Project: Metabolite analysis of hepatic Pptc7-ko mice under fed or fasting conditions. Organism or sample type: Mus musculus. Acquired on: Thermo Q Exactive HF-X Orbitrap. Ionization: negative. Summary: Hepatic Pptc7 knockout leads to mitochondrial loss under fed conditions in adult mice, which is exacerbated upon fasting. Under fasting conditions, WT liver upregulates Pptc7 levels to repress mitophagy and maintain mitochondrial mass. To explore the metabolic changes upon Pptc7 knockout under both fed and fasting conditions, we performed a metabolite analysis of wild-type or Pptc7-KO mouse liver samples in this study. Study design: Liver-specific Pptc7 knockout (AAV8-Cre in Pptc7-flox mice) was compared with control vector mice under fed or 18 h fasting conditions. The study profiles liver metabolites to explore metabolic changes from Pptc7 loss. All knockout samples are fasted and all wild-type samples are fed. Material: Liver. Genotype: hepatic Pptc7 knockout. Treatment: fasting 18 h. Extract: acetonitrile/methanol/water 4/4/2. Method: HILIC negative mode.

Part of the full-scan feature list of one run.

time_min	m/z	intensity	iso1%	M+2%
14.60	154.876	1.2e6	-	-
14.64	136.935	5.4e5	-	-
14.67	154.876	1.7e6	-	-
14.67	172.810	1.5e6	-	-
14.67	84.950	1.4e6	-	-
14.67	140.908	9.1e5	-	-
14.67	232.694	7.6e5	-	-
14.67	155.128	7.2e5	-	-
14.67	173.102	6.9e5	-	-
14.67	173.107	6.0e5	-	-
14.68	74.024	7.4e5	-	-
14.75	136.990	2.3e6	-	-
14.77	154.965	7.5e5	-	-
14.78	75.008	5.4e5	-	-
14.82	84.950	1.4e6	-	-
14.83	76.969	9.7e5	-	-
14.83	127.000	7.4e5	-	-
14.85	84.950	1.5e6	-	-
14.85	140.985	1.1e6	-	-
14.85	76.968	6.9e5	-	-
14.86	91.029	1.2e6	-	-
14.87	136.990	2.1e6	-	-
14.87	140.985	1.1e6	-	-
14.91	173.103	5.9e5	-	-
14.92	96.969	1.8e6	-	-
14.95	136.990	2.2e6	-	-
14.96	154.876	1.4e6	-	-
14.96	172.810	1.2e6	-	-
14.96	140.907	6.6e5	-	-
14.96	155.128	6.3e5	-	-
14.96	232.694	6.2e5	-	-
14.97	155.124	6.8e5	-	-
14.97	101.023	5.5e5	-	-
15.01	214.968	8.7e5	-	-
15.06	96.969	1.9e6	-	-
15.07	116.024	1.2e6	-	-
15.08	172.999	6.1e5	-	-
15.09	140.908	7.9e5	-	-
15.09	155.128	7.0e5	-	-
15.09	232.694	6.5e5	-	-
